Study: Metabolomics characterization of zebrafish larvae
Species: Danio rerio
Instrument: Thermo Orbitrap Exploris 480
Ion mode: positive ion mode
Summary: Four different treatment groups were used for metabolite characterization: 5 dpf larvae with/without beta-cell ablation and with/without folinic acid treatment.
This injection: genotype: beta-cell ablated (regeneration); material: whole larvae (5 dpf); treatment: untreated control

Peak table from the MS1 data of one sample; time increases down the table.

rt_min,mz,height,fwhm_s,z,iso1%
2.56,345.220,2.4e5,7,-,-
2.56,202.180,2.0e5,6,-,-
2.56,204.105,1.5e5,10,-,-
2.56,100.063,1.2e5,6,-,-
2.56,324.993,1.1e5,3,-,-
2.56,247.154,1.1e5,5,-,-
2.56,600.468,9.0e4,5,-,-
2.56,214.144,8.4e4,3,-,-
2.56,210.103,8.4e4,7,-,-
2.56,276.126,8.1e4,7,-,-
2.56,394.352,8.1e4,8,-,-
2.56,519.139,6.7e4,7,-,-
2.56,331.209,6.6e4,4,-,-
2.57,750.537,7.1e4,25,-,-
2.58,811.529,3.0e5,12,-,-
2.58,240.196,2.5e5,6,-,-
2.58,370.280,1.1e5,5,-,-
2.58,228.079,7.5e4,7,-,-
2.59,888.560,3.1e5,9,1,47
2.59,758.569,1.4e5,6,-,-
2.59,325.249,1.2e5,5,-,-
2.59,568.313,1.1e5,3,-,-
2.59,258.206,1.0e5,5,-,-
2.59,562.359,9.0e4,8,-,-
2.59,344.228,7.1e4,3,-,-
2.61,158.117,4.5e5,10,1,11
2.61,188.082,4.2e5,5,-,-
2.61,224.038,1.4e5,5,-,-
2.61,486.379,1.1e5,3,-,-
2.61,183.042,1.0e5,3,-,-
2.61,479.250,9.0e4,5,-,-
2.61,95.086,8.6e4,18,-,-
2.61,397.311,7.3e4,4,-,-
2.61,564.320,7.1e4,7,-,-
2.63,876.557,6.7e5,9,1,54
2.63,354.337,6.6e5,10,1,26
2.63,566.336,6.4e5,5,1,36
2.63,265.253,6.2e5,7,1,17
2.63,137.071,5.6e5,4,-,-
2.63,599.504,3.4e5,7,1,46
2.63,266.106,3.2e5,4,-,-
2.63,199.180,2.9e5,487,-,-
2.63,355.070,2.9e5,10,1,32
2.63,336.326,2.7e5,18,-,-
2.63,614.643,2.5e5,19,-,-
2.63,581.240,2.0e5,5,-,-
2.63,247.242,2.0e5,7,-,-
2.63,859.530,1.9e5,11,-,-
2.63,582.245,1.5e5,4,-,-
2.63,611.504,1.5e5,7,-,-
2.63,215.128,1.2e5,7,-,-
2.63,212.201,1.1e5,10,-,-
2.63,343.205,1.0e5,6,-,-
2.63,414.306,9.9e4,5,-,-
2.63,299.306,9.4e4,10,-,-
2.63,732.552,9.3e4,10,-,-
2.63,248.059,9.2e4,12,-,-
2.63,346.259,8.9e4,8,-,-
2.63,271.119,8.6e4,5,-,-
2.63,170.154,8.4e4,7,-,-
2.63,848.543,8.3e4,10,-,-
2.63,415.322,8.2e4,4,-,-
2.63,871.532,8.1e4,7,-,-
2.63,612.637,8.0e4,18,-,-
2.63,70.570,7.9e4,5,-,-
2.63,149.023,7.7e4,10,-,-
2.63,226.217,7.1e4,7,-,-
2.63,748.585,7.0e4,5,-,-
2.63,786.528,6.4e4,3,-,-
2.64,315.228,6.5e4,5,-,-
2.65,92.950,1.9e5,5,-,-
2.65,219.057,1.2e5,5,-,-
2.65,312.238,7.1e4,5,-,-
2.66,128.045,6.6e5,5,-,-
2.66,387.079,4.0e5,5,1,22
2.66,766.562,2.6e5,18,-,-
2.66,211.133,2.1e5,14,-,-
2.66,300.116,1.1e5,5,-,-
2.66,169.076,1.1e5,7,-,-
2.66,760.514,9.4e4,8,-,-
2.66,273.169,7.0e4,6,-,-
2.66,243.207,6.6e4,5,-,-
2.67,270.206,4.6e5,4,1,14
2.67,346.332,3.3e5,14,1,22
2.67,878.574,3.2e5,9,-,-
2.67,211.169,2.2e5,5,-,-
2.67,270.279,2.0e5,6,-,-
2.67,188.165,2.0e5,5,-,-
2.67,193.159,2.0e5,4,-,-
2.67,356.265,1.8e5,5,-,-
2.67,100.287,1.5e5,9,-,-
2.67,295.212,1.5e5,5,-,-
2.67,308.295,1.4e5,9,-,-
2.67,311.233,1.2e5,5,-,-
2.67,144.138,1.2e5,5,-,-
2.67,156.077,1.1e5,5,-,-
2.67,302.132,1.0e5,5,-,-
2.67,554.238,9.9e4,6,1,35
2.67,663.454,9.6e4,26,-,-
2.67,341.153,9.0e4,9,-,-
2.67,336.253,8.7e4,5,-,-
2.67,680.481,8.4e4,20,-,-
2.67,235.133,7.3e4,9,-,-
2.67,891.579,7.0e4,6,-,-
2.67,803.683,6.8e4,15,-,-
2.67,252.196,6.7e4,4,-,-
2.67,462.298,6.6e4,3,-,-
2.67,100.399,6.5e4,7,-,-
2.67,133.076,6.3e4,7,-,-
2.68,364.342,5.3e5,10,1,24
2.68,347.316,2.9e5,10,1,25
2.68,408.368,2.2e5,10,1,23
2.68,852.560,2.1e5,7,1,49
2.68,862.559,2.0e5,11,1,52
2.68,279.170,1.8e5,6,-,-
2.68,601.519,1.6e5,10,1,35
2.68,450.270,1.5e5,4,-,-
2.68,240.144,1.4e5,5,-,-
2.68,298.186,9.4e4,5,-,-
2.68,254.160,8.7e4,5,-,-
2.68,273.135,8.1e4,14,-,-
2.68,496.421,7.2e4,10,-,-
2.69,327.098,4.3e5,5,1,19
2.69,82.052,4.1e5,12,-,-
2.69,266.033,2.8e5,3,-,-
2.69,198.185,2.6e5,5,-,-
2.69,613.640,1.6e5,19,-,-
2.69,284.170,1.5e5,5,-,-
2.69,575.504,1.5e5,10,1,46
2.69,266.173,1.1e5,5,-,-
2.69,334.223,1.1e5,3,-,-
2.69,317.196,9.3e4,4,-,-
2.69,222.052,7.9e4,4,-,-
2.69,540.199,7.4e4,5,-,-
2.69,245.175,6.4e4,3,-,-
2.70,230.102,6.0e5,6,1,15
2.70,805.690,2.4e5,21,-,-
2.70,879.578,1.4e5,10,-,-
2.70,93.062,1.3e5,6,-,-
2.70,82.048,1.2e5,209,-,-
2.70,180.175,1.0e5,5,-,-
2.70,391.342,9.9e4,8,-,-
2.70,400.291,9.7e4,5,-,-
2.70,303.289,9.5e4,10,-,-
2.70,223.117,9.4e4,5,-,-
2.70,328.197,8.2e4,5,-,-
2.72,806.694,3.5e5,20,-,-
2.72,386.117,2.5e5,5,1,25
2.72,191.081,2.0e5,11,-,-
2.72,526.244,1.8e5,5,1,33
2.72,334.311,1.2e5,18,-,-
2.72,338.163,1.0e5,5,-,-
2.72,344.073,9.4e4,4,-,-
2.72,890.573,9.1e4,15,-,-
2.72,353.187,8.3e4,5,-,-
2.72,320.316,7.6e4,8,-,-
2.72,834.717,6.5e4,15,-,-
2.73,319.140,2.0e5,5,-,-
2.73,478.310,1.3e5,6,-,-
2.73,327.232,1.2e5,5,-,-
2.73,452.395,1.1e5,10,-,-
2.73,538.244,1.1e5,8,-,-
2.73,285.199,9.4e4,9,-,-
2.73,210.185,9.2e4,8,-,-
2.73,824.539,9.2e4,19,-,-
2.73,314.179,9.1e4,10,-,-
2.73,293.186,9.1e4,4,-,-
2.73,538.301,8.2e4,5,-,-
2.73,416.252,7.9e4,8,-,-
2.73,372.223,7.8e4,4,-,-
2.73,444.316,7.8e4,4,-,-
2.73,297.217,6.7e4,3,-,-
2.74,272.132,4.2e5,16,-,-
2.74,146.980,3.5e5,18,-,-
2.74,301.212,1.1e5,5,-,-
2.74,863.636,1.0e5,15,1,86
2.74,85.076,9.5e4,11,-,-
2.74,229.191,9.2e4,5,-,-
2.74,237.170,9.1e4,5,-,-
2.74,436.254,7.9e4,4,-,-
2.74,442.328,7.0e4,3,-,-
2.74,327.174,6.7e4,9,-,-
2.74,411.125,6.4e4,3,-,-
2.75,329.189,4.1e5,9,1,26
2.75,186.112,1.5e5,5,-,-
2.75,294.101,1.3e5,4,-,-
2.75,394.099,9.7e4,3,-,-
2.75,290.069,8.2e4,5,-,-
2.76,193.143,6.6e5,5,1,10
2.76,256.191,5.9e5,3,1,16
2.76,92.950,3.4e5,11,-,-
2.76,277.165,2.8e5,4,-,-
2.76,210.170,1.9e5,5,-,-
2.76,503.207,1.6e5,5,-,-
2.76,93.062,1.5e5,7,-,-
2.76,796.512,1.3e5,3,1,42
2.76,888.647,1.3e5,9,-,-
2.76,767.564,1.3e5,16,-,-
2.76,578.523,1.3e5,18,-,-
2.76,117.102,1.3e5,10,-,-
